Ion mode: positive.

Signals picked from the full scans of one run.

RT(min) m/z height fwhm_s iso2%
15.29 561.131 2.1e1 4 -
15.29 100.959 2.1e1 19 -
15.30 593.274 6.9e1 6 -
15.32 101.508 3.8e1 32 -
15.34 111.018 1.5e2 6 -
15.34 112.016 8.0e1 6 -
15.34 184.987 3.1e1 28 -
15.35 245.880 2.4e1 12 -
15.41 149.934 2.6e1 9 -
15.41 715.205 2.4e1 9 -
15.42 245.884 3.0e1 15 -
15.42 614.491 2.1e1 10 -
15.44 228.193 2.1e1 6 -
15.46 271.273 6.6e2 5 -
15.47 256.261 3.7e1 8 -
15.47 391.291 2.7e1 13 -
15.49 702.537 2.2e1 12 -
15.52 570.458 2.7e1 12 -
15.54 139.987 2.3e1 14 -
15.58 614.493 2.6e1 34 -
15.59 484.399 6.2e1 6 -
15.64 117.960 2.2e1 14 -
15.66 338.342 2.8e2 12 -
15.66 384.348 1.9e2 10 -
15.66 484.409 7.3e1 12 -
15.66 102.092 3.2e1 5 -
15.69 669.295 8.8e1 6 -
15.73 111.017 4.2e1 33 -
15.73 112.019 2.2e1 6 -
15.78 408.932 5.2e1 7 -
15.78 407.931 2.3e1 6 -
15.80 536.173 3.6e1 30 -
15.80 658.514 2.7e1 15 -
15.80 138.979 2.6e1 10 -
15.80 147.932 2.2e1 10 -
15.81 570.459 2.6e1 17 -
15.83 102.090 3.0e1 11 -
15.83 526.430 2.7e1 18 -
15.86 482.402 2.3e1 18 -
15.90 484.397 2.7e1 13 -
15.93 147.935 3.3e1 6 -
15.95 284.296 2.2e2 5 -
15.95 391.286 2.9e1 20 -
15.95 102.087 2.8e1 6 -
15.95 655.279 2.1e1 4 -
15.98 228.197 2.7e1 8 -
16.02 310.310 4.1e2 5 -
16.03 102.091 3.1e1 11 -
16.07 536.170 2.8e1 16 -
16.07 149.932 2.5e1 50 -
16.10 147.933 2.5e1 9 -
16.14 147.936 2.9e1 33 -
16.15 336.327 8.3e1 5 -
16.26 628.200 6.9e1 5 -
16.27 143.958 2.9e1 22 -
16.29 338.345 3.0e1 15 -
16.29 147.933 2.0e1 12 -
16.32 607.292 9.5e2 4 -
16.32 606.286 2.3e2 4 -
16.32 639.288 3.8e1 6 -
16.36 111.018 2.3e1 7 -
16.51 607.289 5.6e1 7 -
16.61 101.071 2.0e2 122 -
16.66 391.284 1.0e2 4 -
16.77 611.187 6.1e1 6 -
16.78 612.182 5.0e1 8 -
16.94 536.166 1.1e2 8 -
16.95 537.162 5.2e1 6 -
16.97 536.171 8.7e1 9 -
17.02 228.195 1.4e2 5 -
17.02 226.180 4.4e1 4 -
17.04 338.341 2.5e2 6 -
17.12 102.092 2.7e1 14 -
17.58 102.128 4.3e1 7 -
17.58 112.087 3.6e1 5 -
17.60 102.092 7.5e1 10 -
17.72 226.953 7.8e1 5 -
17.72 357.264 2.1e1 8 -
17.82 100.508 6.4e2 6 -
17.82 184.985 5.5e2 3 -
17.82 145.955 5.4e2 3 -
17.82 139.989 3.7e2 4 -
17.82 117.961 3.1e2 4 -
17.82 142.994 2.0e2 3 -
17.82 133.977 1.8e2 3 -
17.82 101.509 1.4e2 6 -
17.82 100.962 1.2e2 3 -
17.82 135.974 1.1e2 3 -
17.82 147.955 1.1e2 7 -
17.82 101.011 1.0e2 5 -
17.82 103.961 9.6e1 4 -
17.82 304.894 7.6e1 6 -
17.82 119.962 7.2e1 4 -
17.82 494.808 6.1e1 4 -
17.82 146.983 6.0e1 5 -
17.82 102.965 4.5e1 3 -
17.84 115.965 4.0e2 9 -
17.84 182.965 1.9e2 7 -
17.84 111.019 1.5e2 6 -
17.84 100.013 1.2e2 7 -
17.84 306.895 1.0e2 7 -
17.84 112.017 6.6e1 5 -
17.84 272.888 3.8e1 9 -
17.84 421.797 2.5e1 8 -
17.85 137.966 1.4e2 9 -
17.85 125.968 1.1e2 7 -
17.85 109.969 3.8e1 11 -
17.87 140.954 1.7e2 11 -
17.87 154.971 1.4e2 10 -
17.87 153.959 4.8e1 9 -
17.87 110.978 3.9e1 5 -
17.89 124.958 5.1e1 9 -
17.89 153.964 4.3e1 11 -
17.89 242.890 3.2e1 10 -
17.89 363.794 2.6e1 6 -
17.91 142.966 8.8e1 14 -
17.91 126.968 4.3e1 9 -
17.92 113.963 4.6e2 17 -
17.92 114.970 1.2e2 18 -
17.92 112.959 1.1e2 13 -
17.92 270.886 5.8e1 8 -
17.92 406.785 3.7e1 10 -
17.92 204.970 2.7e1 7 -
17.94 141.958 5.2e2 18 -
17.94 186.959 2.5e2 28 -
17.94 258.882 1.3e2 11 -
17.94 246.865 1.0e2 12 -
17.94 263.868 8.0e1 10 -
17.94 111.972 5.4e1 14 -
17.94 139.966 4.4e1 17 -
17.94 185.989 4.3e1 16 -
17.94 131.976 2.9e1 8 -
17.96 303.880 1.3e2 17 -
17.96 136.462 4.1e1 10 -
17.96 365.792 3.2e1 8 -
17.96 171.970 2.3e1 7 -
17.96 638.602 2.2e1 5 -
17.97 158.960 4.9e2 20 -
17.97 128.953 1.4e2 15 -
17.97 453.788 1.1e2 12 -
17.97 408.787 1.0e2 13 -
17.97 182.976 9.3e1 12 -
17.97 159.969 8.4e1 15 -
17.97 145.958 6.9e1 6 -
17.97 260.876 6.0e1 8 -
17.97 410.789 4.6e1 15 -
17.97 149.956 3.9e1 15 -
17.97 512.819 3.3e1 9 -
17.97 155.005 3.1e1 13 -
17.97 523.691 2.7e1 5 -
17.99 145.933 1.3e2 17 -
17.99 117.937 6.5e1 18 -
17.99 480.690 3.8e1 7 -
17.99 481.698 2.1e1 7 -
18.01 187.964 3.5e1 8 -
18.01 786.488 2.2e1 9 -
18.01 620.585 2.0e1 12 -
18.02 259.862 7.6e1 14 -
18.02 287.890 7.4e1 13 -
18.02 298.854 5.2e1 11 -
18.02 447.775 3.5e1 11 -
18.02 519.673 2.1e1 10 -
18.04 130.968 1.3e2 13 -
18.04 298.858 6.9e1 13 -
18.04 256.857 4.8e1 16 -
18.04 332.856 3.7e1 10 -
18.04 446.775 3.3e1 10 -
18.04 640.608 3.0e1 9 -
18.04 474.686 2.9e1 6 -
18.06 301.855 6.8e1 5 -
18.06 300.860 5.4e1 7 -
18.06 156.969 4.8e1 13 -
18.06 447.765 3.9e1 11 -
18.06 441.762 3.4e1 17 -
18.06 445.763 3.3e1 12 -
18.08 302.857 8.6e1 15 -
18.08 329.841 2.7e1 12 -
18.08 448.772 2.5e1 7 -
18.09 257.849 5.1e1 12 -
18.13 405.751 2.9e1 4 -
18.13 439.763 2.4e1 11 -
18.14 444.766 3.2e1 6 -
18.14 255.855 2.6e1 14 -
18.18 145.958 4.6e1 7 -
18.19 259.857 3.0e1 7 -
18.21 403.746 2.8e1 11 -
18.23 380.841 2.2e1 7 -
18.23 408.773 2.1e1 4 -
18.28 159.968 3.3e1 10 -
18.28 291.823 2.3e1 8 -
18.35 405.748 2.0e1 11 -
18.36 182.970 3.6e1 17 -
18.36 256.857 2.0e1 11 -
18.38 130.965 2.9e1 18 -
18.38 301.857 2.1e1 10 -
18.47 298.862 3.0e1 11 -
18.47 306.878 2.4e1 9 -
18.47 142.962 2.2e1 16 -
18.52 145.955 1.0e2 28 -
18.52 142.991 3.0e1 21 -
18.53 117.935 3.0e1 22 -
18.59 140.957 3.0e1 5 -
18.60 130.969 2.5e1 14 -
18.67 142.987 3.3e1 10 -
18.69 147.953 2.3e1 22 -
18.74 297.091 2.0e1 7 -
18.79 182.964 3.5e1 50 -
18.81 139.988 4.9e1 55 -
18.81 142.966 2.3e1 8 -
18.82 142.993 2.9e1 24 -
18.98 182.960 2.2e1 8 -
18.98 281.054 2.0e1 21 -
19.03 139.990 3.6e1 12 -
19.04 145.931 5.6e1 30 -
19.06 297.084 2.4e1 7 -
19.08 115.965 2.2e1 35 -
19.21 147.954 2.6e1 19 -
19.23 117.936 2.9e1 36 -
19.28 137.964 2.1e1 9 -
19.30 297.082 2.3e1 6 -
